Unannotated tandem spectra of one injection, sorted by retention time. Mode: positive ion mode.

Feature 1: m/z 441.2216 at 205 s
120.0861 / 0.12
128.1097 / 1.00
129.1126 / 0.16
133.0993 / 0.08
159.0933 / 0.10
162.0556 / 0.08
164.1066 / 0.12
175.1141 / 0.08
183.1100 / 0.07
185.1660 / 0.09
199.1501 / 0.07
208.0931 / 0.19
212.1270 / 0.14
217.1258 / 0.07
230.1421 / 0.18
231.1629 / 0.07
279.1754 / 0.07
284.1271 / 0.07
321.1801 / 0.13
357.1831 / 0.07
365.2094 / 0.07
439.2617 / 0.07

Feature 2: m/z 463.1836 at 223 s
119.0859 / 0.02
133.0689 / 0.02
168.0329 / 0.03
184.0188 / 0.02
199.0405 / 0.06
207.0846 / 0.02
213.1255 / 0.03
216.0762 / 0.02
219.1840 / 0.02
230.1108 / 0.03
262.1087 / 0.02
271.1050 / 0.02
277.1751 / 0.04
287.1477 / 0.02
325.1708 / 0.04
351.0670 / 0.02
352.2045 / 0.02
381.2435 / 0.02
426.1821 / 0.03
448.1557 / 0.03
461.3102 / 0.02
463.1826 / 1.00

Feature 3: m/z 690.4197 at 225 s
186.0872 / 0.24
199.1807 / 0.48
200.1889 / 0.08
225.1938 / 0.08
227.1772 / 0.22
228.1342 / 0.30
242.1507 / 0.07
271.1765 / 0.46
279.1695 / 0.17
280.1765 / 0.06
284.1972 / 0.07
295.2390 / 0.07
299.1699 / 1.00
300.1739 / 0.21
313.2237 / 0.07
341.2182 / 0.13
384.2567 / 0.14
385.2721 / 0.06
412.2567 / 0.31
497.3481 / 0.07
525.3379 / 0.07
690.4262 / 0.09

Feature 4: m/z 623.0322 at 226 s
269.9376 / 0.04
287.9470 / 0.04
289.9424 / 0.07
290.9271 / 0.05
291.9377 / 0.05
311.9485 / 0.04
331.9529 / 0.14
351.9604 / 0.09
373.9626 / 0.04
393.9693 / 0.24
395.9668 / 0.04
413.9756 / 0.14
415.9717 / 0.15
455.9871 / 0.20
457.9830 / 0.06
475.9936 / 0.24
477.9887 / 0.39
478.9873 / 0.06
540.0057 / 1.00
541.0098 / 0.11
558.0161 / 0.35
623.0320 / 0.92

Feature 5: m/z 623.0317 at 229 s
287.9485 / 0.04
289.9431 / 0.08
290.9276 / 0.05
291.9395 / 0.04
331.9531 / 0.12
351.9602 / 0.08
353.9550 / 0.06
373.9641 / 0.05
391.9740 / 0.04
393.9708 / 0.22
413.9767 / 0.16
415.9720 / 0.14
455.9866 / 0.22
457.9830 / 0.06
475.9938 / 0.25
477.9888 / 0.40
478.9889 / 0.05
540.0060 / 1.00
541.0087 / 0.10
558.0164 / 0.34
559.0204 / 0.04
623.0325 / 0.91

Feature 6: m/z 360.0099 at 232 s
107.0538 / 0.06
133.1038 / 0.06
143.0510 / 0.07
174.0576 / 0.08
203.1058 / 0.16
214.0887 / 0.06
225.1261 / 0.12
226.1068 / 0.06
252.1425 / 0.05
265.1551 / 0.06
281.1560 / 0.06
283.1672 / 0.39
284.1767 / 0.06
297.1479 / 1.00
298.1504 / 0.22
311.1491 / 0.05
314.1751 / 0.19
315.1592 / 0.06
317.1734 / 0.07
325.1502 / 0.05
325.1732 / 0.07
342.1700 / 0.16

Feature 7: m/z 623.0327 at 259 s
269.9374 / 0.04
287.9482 / 0.04
289.9422 / 0.07
290.9254 / 0.04
291.9380 / 0.04
331.9532 / 0.13
351.9599 / 0.09
353.9547 / 0.04
373.9643 / 0.04
393.9701 / 0.22
395.9640 / 0.04
413.9767 / 0.14
415.9721 / 0.13
455.9868 / 0.20
457.9828 / 0.06
475.9933 / 0.23
477.9888 / 0.39
478.9867 / 0.05
540.0056 / 0.99
541.0091 / 0.12
558.0163 / 0.33
623.0315 / 1.00

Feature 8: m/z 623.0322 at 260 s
269.9355 / 0.04
289.9428 / 0.06
290.9266 / 0.04
291.9387 / 0.05
329.9565 / 0.05
331.9525 / 0.12
333.9483 / 0.04
351.9594 / 0.09
353.9539 / 0.05
373.9640 / 0.04
393.9702 / 0.24
413.9759 / 0.15
415.9719 / 0.15
455.9871 / 0.21
457.9825 / 0.07
475.9924 / 0.23
477.9883 / 0.37
478.9844 / 0.05
540.0054 / 1.00
541.0082 / 0.12
558.0167 / 0.34
623.0314 / 0.96

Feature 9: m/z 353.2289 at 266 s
102.0934 / 0.12
105.0735 / 0.14
119.0878 / 0.20
121.1036 / 0.26
145.1058 / 0.23
147.1115 / 0.11
161.1029 / 0.14
171.1144 / 0.12
173.1281 / 0.14
177.0986 / 0.14
198.1470 / 0.11
211.1503 / 0.16
215.1449 / 0.14
231.1376 / 0.11
241.1960 / 0.12
246.9166 / 0.13
269.1909 / 0.20
270.1931 / 0.16
271.1685 / 0.13
287.2006 / 0.24
291.1533 / 0.13
353.2287 / 1.00

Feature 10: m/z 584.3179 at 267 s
104.1097 / 0.18
105.1129 / 0.04
125.0008 / 0.06
184.0742 / 1.00
185.0768 / 0.06
256.0999 / 0.04
312.1203 / 0.05
313.1249 / 0.03
331.9451 / 0.02
422.2282 / 0.02
424.2052 / 0.08
425.2176 / 0.02
462.2250 / 0.02
463.2354 / 0.02
516.3020 / 0.03
558.0148 / 0.12

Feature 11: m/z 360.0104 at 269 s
107.0883 / 0.56
113.1027 / 0.49
145.1020 / 0.70
162.1400 / 0.35
175.1608 / 0.38
177.0886 / 0.57
206.9393 / 0.42
225.1048 / 0.52
234.1723 / 0.35
240.9591 / 0.37
243.1925 / 0.59
255.2052 / 0.38
267.0564 / 0.42
267.1462 / 0.48
281.1527 / 1.00
291.1863 / 0.42
292.0553 / 0.38
316.1865 / 0.48
323.1293 / 0.46
326.1398 / 0.46
332.2077 / 0.43
343.1911 / 0.46

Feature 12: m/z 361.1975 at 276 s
121.1069 / 0.07
123.1203 / 0.09
131.0545 / 0.06
133.1043 / 0.05
139.1152 / 0.06
149.1355 / 0.07
166.0936 / 0.06
169.1076 / 0.08
175.0389 / 0.06
186.0102 / 0.07
201.0910 / 0.06
216.0608 / 0.05
217.0878 / 0.06
225.1144 / 0.19
231.0914 / 0.06
257.2238 / 0.10
259.0841 / 0.06
269.0694 / 0.08
301.0750 / 0.05
315.1647 / 0.08
321.1062 / 0.05
361.1963 / 1.00

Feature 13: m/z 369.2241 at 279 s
105.0317 / 0.07
121.0680 / 0.09
166.0964 / 0.08
175.1468 / 0.11
187.0782 / 0.10
189.1292 / 0.08
195.1006 / 0.44
221.1082 / 0.13
223.1292 / 0.08
229.0563 / 0.15
247.0851 / 0.13
255.0797 / 0.10
257.0233 / 0.09
257.0533 / 0.16
280.0905 / 0.08
281.1332 / 1.00
282.1331 / 0.15
285.1854 / 0.13
293.2123 / 0.10
295.1459 / 0.08
335.2181 / 0.13
356.1108 / 0.08

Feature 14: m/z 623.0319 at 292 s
269.9350 / 0.04
287.9471 / 0.06
289.9414 / 0.07
291.9385 / 0.04
331.9533 / 0.12
333.9473 / 0.04
351.9593 / 0.09
353.9548 / 0.05
373.9626 / 0.05
393.9696 / 0.24
395.9653 / 0.05
413.9752 / 0.13
415.9731 / 0.15
455.9875 / 0.21
457.9834 / 0.07
475.9933 / 0.22
477.9893 / 0.39
478.9896 / 0.05
540.0057 / 1.00
541.0082 / 0.12
558.0165 / 0.34
623.0323 / 0.95

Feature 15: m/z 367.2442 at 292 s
111.1222 / 0.04
131.0279 / 0.04
138.0594 / 0.05
147.0857 / 0.05
149.0993 / 0.04
153.0208 / 0.04
159.1136 / 0.05
164.1177 / 0.04
195.1058 / 0.06
207.0984 / 0.75
208.1015 / 0.14
209.1215 / 0.05
222.0686 / 0.06
243.0555 / 0.05
247.0906 / 0.04
250.2226 / 0.05
259.0814 / 0.04
269.0795 / 0.04
270.1379 / 0.05
277.2506 / 0.04
345.1381 / 0.05
367.2453 / 1.00

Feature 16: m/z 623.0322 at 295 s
269.9365 / 0.05
289.9435 / 0.08
290.9272 / 0.05
291.9372 / 0.05
329.9553 / 0.04
331.9532 / 0.12
333.9487 / 0.04
351.9583 / 0.08
353.9543 / 0.05
373.9639 / 0.05
393.9696 / 0.24
413.9752 / 0.16
415.9724 / 0.16
455.9864 / 0.23
457.9831 / 0.08
475.9936 / 0.25
477.9896 / 0.41
540.0056 / 1.00
541.0095 / 0.10
558.0167 / 0.37
559.0201 / 0.04
623.0324 / 0.96

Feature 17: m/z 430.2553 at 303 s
107.0884 / 0.06
110.1059 / 0.05
123.0448 / 0.06
131.0932 / 0.05
133.0672 / 0.14
145.1032 / 0.07
150.0942 / 0.06
150.1223 / 0.05
159.1070 / 0.05
189.1639 / 0.05
202.1080 / 0.06
233.0362 / 0.06
243.1382 / 0.07
247.0896 / 0.06
253.0222 / 0.05
257.1346 / 0.06
261.1097 / 0.05
274.1055 / 0.05
305.0602 / 0.05
341.2063 / 0.05
403.0975 / 0.05
430.2547 / 1.00

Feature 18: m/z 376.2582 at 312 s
125.0725 / 0.02
126.0555 / 0.02
191.1165 / 0.01
208.1438 / 0.05
209.1287 / 0.26
210.1306 / 0.03
218.1288 / 0.11
219.1127 / 0.03
274.1898 / 0.02
275.1752 / 0.12
276.1782 / 0.02
292.2015 / 0.35
293.1866 / 0.21
294.1892 / 0.03
302.1852 / 0.39
303.1892 / 0.06
343.2247 / 0.01
358.2477 / 0.03
376.2582 / 1.00

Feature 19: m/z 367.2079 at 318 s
105.0706 / 0.03
170.1207 / 0.06
195.0955 / 0.02
196.1325 / 0.02
205.1202 / 0.06
207.0985 / 1.00
208.1050 / 0.10
221.1169 / 0.13
224.1301 / 0.09
229.0759 / 0.02
233.1165 / 0.06
234.1214 / 0.02
242.1387 / 0.05
246.1236 / 0.05
261.1064 / 0.05
279.1198 / 0.13
333.2001 / 0.16
334.1981 / 0.03

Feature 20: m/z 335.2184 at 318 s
100.9743 / 0.06
104.0650 / 0.06
105.0742 / 0.09
119.0879 / 0.12
121.1093 / 0.05
129.0730 / 0.06
143.0879 / 0.09
147.1211 / 0.05
149.1349 / 0.05
175.1534 / 0.06
177.1619 / 0.08
202.1054 / 0.16
204.1384 / 0.06
225.1059 / 0.07
229.1998 / 0.05
230.2030 / 0.07
231.2045 / 0.06
247.0472 / 0.07
289.2185 / 0.11
317.2211 / 0.06
333.1991 / 0.35
335.2178 / 1.00

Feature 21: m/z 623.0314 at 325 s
269.9364 / 0.04
287.9492 / 0.04
289.9445 / 0.05
290.9266 / 0.04
331.9537 / 0.10
351.9604 / 0.09
353.9568 / 0.04
373.9637 / 0.04
393.9697 / 0.21
413.9751 / 0.14
415.9714 / 0.13
455.9855 / 0.20
457.9827 / 0.06
475.9926 / 0.18
477.9888 / 0.36
478.9900 / 0.04
540.0061 / 0.93
541.0078 / 0.12
558.0168 / 0.34
559.0200 / 0.04
623.0321 / 1.00

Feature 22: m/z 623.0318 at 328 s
125.9932 / 0.04
269.9374 / 0.04
289.9433 / 0.05
290.9261 / 0.04
331.9533 / 0.11
333.9491 / 0.04
351.9590 / 0.10
353.9561 / 0.05
373.9644 / 0.04
393.9691 / 0.20
395.9656 / 0.04
413.9775 / 0.12
415.9720 / 0.14
455.9862 / 0.22
457.9823 / 0.06
475.9933 / 0.22
477.9889 / 0.37
478.9841 / 0.05
540.0058 / 1.00
541.0089 / 0.12
558.0170 / 0.30
623.0320 / 0.98

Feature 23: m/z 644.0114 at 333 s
95.0501 / 0.04
119.0485 / 0.05
120.0516 / 0.04
221.1126 / 0.05
247.0837 / 0.06
282.2778 / 0.06
289.1503 / 0.04
300.2897 / 0.09
318.2981 / 0.23
327.1847 / 0.04
331.1333 / 0.06
331.1876 / 1.00
332.1912 / 0.27
333.2032 / 0.31
334.2044 / 0.04
335.2182 / 0.51
346.2669 / 0.04
393.3802 / 0.04
582.0132 / 0.04
602.0345 / 0.10
641.3458 / 0.05
644.0050 / 0.06

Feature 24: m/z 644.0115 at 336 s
149.9143 / 0.04
175.1180 / 0.06
199.1545 / 0.04
202.0513 / 0.04
207.1136 / 0.06
247.0871 / 0.07
256.2661 / 0.04
265.0925 / 0.04
303.9630 / 0.04
315.1895 / 0.05
318.3039 / 0.05
325.1832 / 0.04
331.1235 / 0.05
331.1889 / 1.00
332.1873 / 0.22
333.2034 / 0.38
335.2194 / 0.26
337.1027 / 0.27
339.1183 / 0.04
395.2552 / 0.05
481.3643 / 0.04
602.0113 / 0.05

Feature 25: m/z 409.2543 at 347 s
107.0873 / 0.03
113.0223 / 0.04
119.0897 / 0.04
146.0638 / 0.03
156.0402 / 0.06
169.0458 / 0.21
183.0617 / 0.08
192.1438 / 0.04
198.0827 / 0.03
211.0854 / 0.03
225.1105 / 0.13
226.1203 / 0.04
239.1310 / 0.04
247.0828 / 0.06
251.1892 / 0.03
280.1616 / 0.11
281.1278 / 0.03
281.1620 / 0.05
321.1664 / 1.00
322.1697 / 0.13
340.1594 / 0.05
409.2496 / 0.06

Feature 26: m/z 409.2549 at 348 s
97.0309 / 0.05
147.1163 / 0.04
156.0400 / 0.15
169.0478 / 0.52
170.0553 / 0.10
183.0629 / 0.17
211.0931 / 0.07
212.1011 / 0.04
217.0047 / 0.05
225.1129 / 0.19
226.1145 / 0.09
239.1232 / 0.06
269.1389 / 0.07
280.1628 / 0.15
281.1356 / 1.00
282.1345 / 0.08
321.1635 / 0.20
335.1088 / 0.04
368.2858 / 0.04
399.2433 / 0.04
407.2772 / 0.05
409.2489 / 0.06

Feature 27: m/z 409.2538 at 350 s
96.0243 / 0.02
98.0629 / 0.02
118.0898 / 0.02
123.1217 / 0.03
128.0716 / 0.02
152.9984 / 0.02
156.0436 / 0.03
169.0495 / 0.09
177.1304 / 0.02
191.9719 / 0.02
198.1104 / 0.02
198.1577 / 0.02
224.1296 / 0.02
225.1103 / 0.03
263.1637 / 0.02
275.1550 / 0.02
281.1364 / 0.17
319.1561 / 0.02
321.1643 / 1.00
322.1710 / 0.12
327.1870 / 0.02
337.2239 / 0.03

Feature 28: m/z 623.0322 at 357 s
287.9470 / 0.05
289.9419 / 0.08
290.9256 / 0.06
291.9370 / 0.05
331.9538 / 0.14
333.9496 / 0.05
351.9576 / 0.08
353.9547 / 0.05
393.9692 / 0.26
395.9655 / 0.05
413.9744 / 0.14
415.9717 / 0.17
455.9866 / 0.24
457.9846 / 0.08
475.9924 / 0.26
477.9879 / 0.43
478.9830 / 0.05
540.0052 / 1.00
541.0079 / 0.13
558.0150 / 0.37
559.0208 / 0.05
623.0309 / 0.97

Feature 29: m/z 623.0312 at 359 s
287.9471 / 0.04
289.9426 / 0.08
329.9543 / 0.04
331.9518 / 0.11
333.9478 / 0.04
351.9599 / 0.08
353.9575 / 0.04
393.9699 / 0.21
413.9745 / 0.13
415.9713 / 0.12
455.9867 / 0.19
457.9818 / 0.06
475.9927 / 0.22
477.9889 / 0.39
478.9878 / 0.05
540.0054 / 0.98
541.0058 / 0.14
558.0151 / 0.35
559.0169 / 0.04
623.0308 / 1.00

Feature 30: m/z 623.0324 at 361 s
287.9452 / 0.04
289.9440 / 0.07
290.9281 / 0.04
329.9565 / 0.04
331.9535 / 0.10
333.9477 / 0.04
351.9595 / 0.08
353.9557 / 0.05
373.9649 / 0.04
393.9698 / 0.22
395.9687 / 0.04
413.9749 / 0.13
415.9709 / 0.12
455.9869 / 0.19
457.9839 / 0.06
475.9914 / 0.21
477.9875 / 0.39
478.9848 / 0.04
540.0051 / 1.00
541.0078 / 0.10
558.0162 / 0.34
623.0317 / 0.99

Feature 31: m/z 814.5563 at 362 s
104.1093 / 0.42
146.9809 / 0.02
313.2711 / 0.08
341.2057 / 0.03
459.1885 / 0.04
459.2480 / 0.98
460.2510 / 0.21
518.3184 / 1.00
519.3239 / 0.33
520.3218 / 0.05

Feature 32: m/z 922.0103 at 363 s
137.0981 / 0.01
177.0782 / 0.01
189.1360 / 0.01
240.0983 / 0.01
249.1653 / 0.01
262.1087 / 0.01
277.1177 / 0.01
317.1777 / 0.01
319.2228 / 0.01
335.1332 / 0.01
335.1898 / 0.06
336.1963 / 0.01
353.1985 / 0.11
371.2105 / 0.01
529.2645 / 0.01
595.3970 / 0.01
625.3707 / 0.01
631.4272 / 0.01
664.3459 / 0.01
677.9740 / 0.01
789.9987 / 0.02
922.0117 / 1.00

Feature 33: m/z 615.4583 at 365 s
301.2137 / 0.14
302.2177 / 0.03
319.2233 / 1.00
320.2260 / 0.20
321.2280 / 0.02

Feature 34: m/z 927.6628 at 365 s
317.1770 / 0.09
335.1888 / 0.82
336.1920 / 0.12
337.1914 / 0.02
341.2087 / 0.02
353.1995 / 1.00
354.2021 / 0.21
371.2100 / 0.12
372.2129 / 0.03
376.2171 / 0.02
595.4014 / 0.16
596.4056 / 0.06
613.4147 / 0.08
614.4149 / 0.02
631.4248 / 0.07
632.4254 / 0.04

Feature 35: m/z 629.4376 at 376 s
207.0981 / 0.05
247.1343 / 0.02
317.2076 / 1.00
318.2120 / 0.17
335.2198 / 0.07
339.1875 / 0.03
351.1832 / 0.08
369.1933 / 0.12
370.2040 / 0.02

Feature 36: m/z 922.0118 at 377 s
243.2865 / 0.01
317.2119 / 0.03
333.1746 / 0.01
339.1915 / 0.03
340.1884 / 0.01
351.1819 / 0.06
369.1933 / 0.11
370.1930 / 0.02
453.9524 / 0.01
483.3155 / 0.01
565.9648 / 0.01
566.9422 / 0.01
627.3311 / 0.02
627.3915 / 0.23
628.3948 / 0.09
629.4421 / 0.04
630.4005 / 0.01
630.4613 / 0.02
677.9821 / 0.02
789.9768 / 0.01
790.0206 / 0.01
922.0132 / 1.00

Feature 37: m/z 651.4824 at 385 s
163.1087 / 0.08
165.0871 / 0.06
177.1265 / 0.19
195.1388 / 0.10
207.1006 / 0.20
208.1110 / 0.07
217.0803 / 0.06
221.1185 / 0.10
235.1302 / 1.00
236.1353 / 0.11
247.0796 / 0.08
247.1290 / 0.12
319.2202 / 0.09
335.2264 / 0.09
337.2355 / 0.73
338.2460 / 0.18
339.1846 / 0.11
341.2019 / 0.07
353.1977 / 0.09
354.1929 / 0.06
371.2041 / 0.12
649.4575 / 0.10

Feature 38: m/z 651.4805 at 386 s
166.0970 / 0.07
177.1255 / 0.57
178.1283 / 0.06
195.0993 / 0.09
195.1362 / 0.12
207.0997 / 0.07
221.1147 / 0.04
235.1290 / 0.05
247.0835 / 0.03
319.2234 / 0.09
337.2339 / 1.00
338.2372 / 0.21
339.2393 / 0.02

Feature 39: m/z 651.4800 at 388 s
166.0974 / 0.08
176.1184 / 0.02
177.1256 / 0.67
178.1292 / 0.08
195.1002 / 0.08
195.1362 / 0.12
207.0992 / 0.05
221.1152 / 0.03
235.1297 / 0.03
247.0851 / 0.02
319.2230 / 0.11
320.2288 / 0.03
337.2337 / 1.00
338.2377 / 0.20

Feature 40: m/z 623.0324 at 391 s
287.9471 / 0.04
289.9435 / 0.09
290.9258 / 0.05
291.9386 / 0.05
311.9466 / 0.04
331.9522 / 0.14
351.9588 / 0.08
353.9557 / 0.05
373.9643 / 0.05
393.9701 / 0.22
395.9668 / 0.04
413.9750 / 0.15
415.9719 / 0.14
455.9868 / 0.22
457.9832 / 0.07
475.9933 / 0.24
477.9893 / 0.38
540.0062 / 1.00
541.0090 / 0.13
558.0175 / 0.35
559.0170 / 0.05
623.0324 / 0.94

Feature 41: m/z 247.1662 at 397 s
107.0522 / 1.00
108.0579 / 0.10
115.0563 / 0.04
121.0658 / 0.05
122.0692 / 0.04
124.0831 / 0.16
135.0814 / 0.76
138.0907 / 0.04
145.0983 / 0.03
147.1156 / 0.03
149.0954 / 0.08
150.1052 / 0.03
162.9933 / 0.03
163.0711 / 0.03
163.1160 / 0.35
164.1129 / 0.11
166.9172 / 0.03
175.1469 / 0.03
177.1284 / 0.07
200.1607 / 0.03

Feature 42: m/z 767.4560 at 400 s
139.0375 / 0.34
184.0758 / 0.30
223.1305 / 0.20
263.1221 / 0.27
333.2060 / 0.48
335.1472 / 0.31
337.2101 / 0.18
349.1604 / 0.40
389.2259 / 0.25
423.2410 / 0.23
433.2535 / 0.18
435.2395 / 0.23
447.2314 / 0.30
461.2462 / 0.26
467.3115 / 1.00
468.3158 / 0.52
519.2492 / 0.25
571.3521 / 0.21
573.3380 / 0.28
607.3470 / 0.33
608.3438 / 0.18
679.3815 / 0.27

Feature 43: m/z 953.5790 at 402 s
270.1469 / 0.11
282.1779 / 0.11
355.1997 / 0.31
357.2178 / 0.06
375.2238 / 0.08
395.2636 / 0.15
440.2493 / 0.43
441.2568 / 0.10
484.3088 / 0.09
568.3094 / 0.09
652.3705 / 0.09
653.3635 / 0.32
654.3609 / 0.08
680.4335 / 0.07
738.4205 / 0.49
739.4152 / 0.17
769.4850 / 1.00
770.4857 / 0.54
771.4866 / 0.08
851.4984 / 0.12
852.5207 / 0.07
938.5356 / 0.06

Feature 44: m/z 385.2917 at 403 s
123.0833 / 0.04
144.9934 / 0.05
176.0861 / 0.05
179.1801 / 0.04
219.0986 / 0.04
223.1437 / 0.04
324.3233 / 0.12
385.2929 / 1.00

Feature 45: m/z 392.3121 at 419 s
105.0735 / 0.06
107.0856 / 0.04
119.0929 / 0.04
122.0589 / 0.04
147.1192 / 0.04
149.0261 / 0.07
150.0915 / 0.08
164.1044 / 0.07
178.1209 / 0.06
192.1368 / 0.13
209.1316 / 0.04
215.1469 / 0.04
219.1143 / 0.05
221.1719 / 0.04
250.1761 / 0.07
262.1774 / 1.00
263.1845 / 0.15
268.1761 / 0.04
287.2358 / 0.04
373.2930 / 0.04
374.3075 / 0.05
375.2945 / 0.04

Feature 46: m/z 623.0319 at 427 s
269.9365 / 0.05
287.9450 / 0.04
289.9442 / 0.08
290.9259 / 0.04
291.9371 / 0.04
329.9548 / 0.04
331.9532 / 0.12
351.9584 / 0.09
353.9540 / 0.05
393.9702 / 0.24
395.9644 / 0.05
413.9760 / 0.14
415.9712 / 0.16
455.9861 / 0.20
457.9821 / 0.06
475.9924 / 0.26
477.9880 / 0.38
478.9883 / 0.05
540.0048 / 1.00
541.0107 / 0.12
558.0159 / 0.34
623.0309 / 0.98

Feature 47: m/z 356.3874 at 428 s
100.1142 / 0.05
282.3140 / 0.05
296.3303 / 0.34
297.3363 / 0.07
338.3772 / 1.00
339.3415 / 0.04
339.3807 / 0.17
340.3824 / 0.02
354.3708 / 0.07
354.4091 / 0.11
356.3866 / 0.16

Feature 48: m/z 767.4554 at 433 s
109.1060 / 0.11
164.0097 / 0.10
184.0751 / 0.38
195.0974 / 0.24
207.1024 / 0.12
211.0538 / 0.09
221.1107 / 0.11
273.1845 / 0.10
323.1502 / 0.15
393.2224 / 0.10
433.2562 / 0.30
435.2341 / 1.00
436.2344 / 0.14
437.2454 / 0.11
449.2490 / 0.36
450.2534 / 0.17
489.2386 / 0.09
561.3417 / 0.29
595.3400 / 0.47
596.3511 / 0.15
765.5371 / 0.93
767.4553 / 0.15

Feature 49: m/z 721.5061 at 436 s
139.0353 / 0.09
184.0737 / 0.18
222.1163 / 0.08
247.1268 / 0.11
251.1256 / 0.08
253.0987 / 0.09
303.1643 / 0.11
315.2133 / 0.09
317.2096 / 0.09
321.1643 / 0.09
325.1541 / 0.09
340.3200 / 0.14
351.2148 / 0.09
365.1946 / 0.09
481.2900 / 0.10
487.2996 / 0.10
488.2377 / 0.11
533.3412 / 0.10
613.3601 / 0.09
631.3969 / 0.24
719.4808 / 0.15
721.5018 / 1.00

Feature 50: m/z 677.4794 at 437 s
133.0896 / 0.06
173.0940 / 0.04
173.1198 / 0.06
177.1229 / 0.06
179.1080 / 0.11
189.1125 / 0.06
189.1643 / 0.05
195.0991 / 0.10
221.1149 / 0.43
225.1116 / 0.05
259.0864 / 0.06
277.2163 / 0.07
303.1986 / 0.05
313.0712 / 0.05
315.0930 / 0.05
348.2790 / 0.08
349.2991 / 0.04
351.2471 / 0.10
353.1771 / 0.05
481.3010 / 0.07
675.4366 / 0.05
677.4836 / 1.00

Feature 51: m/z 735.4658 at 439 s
139.0379 / 0.26
184.0746 / 0.70
198.0499 / 0.40
209.1151 / 0.31
211.0567 / 0.43
223.1327 / 0.64
247.1292 / 0.36
303.1551 / 0.35
317.2076 / 0.42
333.2033 / 0.65
335.2171 / 0.37
375.1761 / 0.32
389.2298 / 0.28
391.2428 / 0.42
463.2640 / 0.81
475.2660 / 0.38
487.2648 / 0.61
517.3527 / 0.29
559.2880 / 0.27
613.3736 / 0.61
647.3790 / 1.00
648.3786 / 0.57

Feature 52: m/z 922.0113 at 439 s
121.1105 / 0.01
177.1297 / 0.01
206.0486 / 0.01
293.1317 / 0.01
333.2066 / 0.01
337.2744 / 0.01
355.2242 / 0.02
405.2363 / 0.01
411.3560 / 0.01
463.2935 / 0.01
465.3190 / 0.01
481.2389 / 0.01
481.2932 / 0.21
482.2958 / 0.08
483.3188 / 0.01
497.2892 / 0.01
575.3198 / 0.01
657.3749 / 0.01
677.9834 / 0.01
759.4261 / 0.01
789.9991 / 0.02
922.0137 / 1.00

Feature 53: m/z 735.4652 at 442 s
207.1003 / 0.49
211.0570 / 0.37
263.1229 / 0.71
333.2035 / 0.67
335.1448 / 0.41
335.2185 / 0.76
391.2433 / 0.48
405.2253 / 0.38
407.2348 / 0.59
423.2334 / 0.88
435.2317 / 0.55
447.2350 / 0.56
461.2519 / 0.38
463.2635 / 0.66
487.2679 / 0.89
557.3428 / 0.72
573.3628 / 0.37
575.3557 / 0.87
576.3583 / 0.43
589.3691 / 0.44
647.3750 / 1.00
648.3754 / 0.38

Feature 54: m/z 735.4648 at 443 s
263.1255 / 0.30
335.1457 / 0.26
423.2340 / 0.23
445.2567 / 0.32
447.2354 / 1.00
448.2381 / 0.23
461.2508 / 0.47
463.2649 / 0.49
475.2654 / 0.27
487.2658 / 0.91
488.2706 / 0.22
501.2819 / 0.42
557.3451 / 0.34
573.3456 / 0.32
575.3538 / 0.65
576.3585 / 0.25
589.3692 / 0.26
607.3450 / 0.49
613.3702 / 0.29
647.3759 / 1.00
648.3766 / 0.35
735.4696 / 0.22

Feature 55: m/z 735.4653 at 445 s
207.0995 / 0.25
211.0565 / 0.31
335.1472 / 0.30
405.2605 / 0.29
407.2387 / 0.61
423.2330 / 0.68
435.2346 / 0.50
437.2505 / 0.24
445.2569 / 0.24
447.2349 / 0.68
461.2483 / 0.52
463.2666 / 0.27
487.2654 / 0.55
501.2799 / 0.23
557.3455 / 0.54
573.3686 / 0.35
575.3566 / 1.00
576.3560 / 0.24
589.3672 / 0.30
607.3441 / 0.43
613.3692 / 0.24
647.3746 / 0.56

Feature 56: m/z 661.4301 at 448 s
137.0992 / 0.09
161.1332 / 0.08
207.1007 / 0.28
247.1301 / 0.10
251.0897 / 0.15
261.1353 / 0.08
267.1144 / 0.11
277.2201 / 0.10
291.1234 / 0.12
317.2090 / 0.45
319.2219 / 0.10
333.2028 / 0.46
334.2121 / 0.18
335.2160 / 0.08
431.2739 / 0.12
499.3374 / 0.24
501.3189 / 1.00
502.3203 / 0.37
515.3342 / 0.33
516.3437 / 0.16
627.4255 / 0.21
628.4257 / 0.09

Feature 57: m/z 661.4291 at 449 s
107.0924 / 0.15
119.0845 / 0.16
207.0971 / 0.39
247.1296 / 0.30
251.0957 / 0.16
317.2058 / 0.79
333.2014 / 0.29
335.2212 / 0.17
373.2345 / 0.13
375.2123 / 0.12
389.2332 / 0.14
404.2446 / 0.15
432.2721 / 0.13
499.3292 / 0.29
501.3158 / 1.00
502.3316 / 0.46
515.3288 / 0.28
527.3317 / 0.16
531.3312 / 0.15
573.3478 / 0.14
627.4345 / 0.17
628.4274 / 0.22

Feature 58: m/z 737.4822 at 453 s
139.0369 / 0.34
184.0736 / 0.44
207.0973 / 0.53
211.0557 / 0.38
221.1139 / 0.31
223.1298 / 0.60
263.1251 / 0.37
322.1395 / 0.32
333.1997 / 0.31
335.1436 / 0.53
405.2567 / 0.35
407.2432 / 0.41
423.2358 / 0.59
435.2317 / 0.35
447.2360 / 0.34
517.3542 / 0.37
573.3365 / 0.37
577.3740 / 0.50
578.3793 / 0.29
607.3439 / 0.38
703.4713 / 0.29
737.4771 / 1.00

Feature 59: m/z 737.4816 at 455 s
139.0392 / 0.27
207.1008 / 0.29
211.0566 / 0.28
223.1295 / 0.59
253.1045 / 0.34
263.1224 / 0.49
277.1396 / 0.25
322.1373 / 0.25
335.1454 / 0.36
389.2328 / 0.34
405.2227 / 0.33
405.2564 / 0.26
407.2395 / 0.37
423.2328 / 0.78
435.2308 / 0.34
447.2337 / 0.43
461.2498 / 0.36
573.3414 / 0.37
577.3698 / 0.93
578.3808 / 0.30
607.3405 / 0.46
737.4783 / 1.00

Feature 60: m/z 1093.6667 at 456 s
175.1134 / 0.16
333.1966 / 0.10
431.2350 / 0.12
503.3002 / 0.10
517.2975 / 0.09
555.3414 / 0.12
601.3467 / 0.09
615.3429 / 0.09
617.3722 / 0.10
666.6376 / 0.22
667.6533 / 0.13
668.6400 / 0.09
683.4578 / 0.10
769.4520 / 0.09
933.5714 / 0.19
934.5662 / 0.13
947.5640 / 0.10
1005.5768 / 0.16
1059.6620 / 0.14
1060.6810 / 0.10
1091.6471 / 0.11
1093.6707 / 1.00

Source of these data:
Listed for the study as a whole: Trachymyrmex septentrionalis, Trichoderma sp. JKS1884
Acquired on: maXis
Extract: dichloromethane:methanol 2:1
Time: day 0
Material: fungus garden
Treatment: PBS control
Study: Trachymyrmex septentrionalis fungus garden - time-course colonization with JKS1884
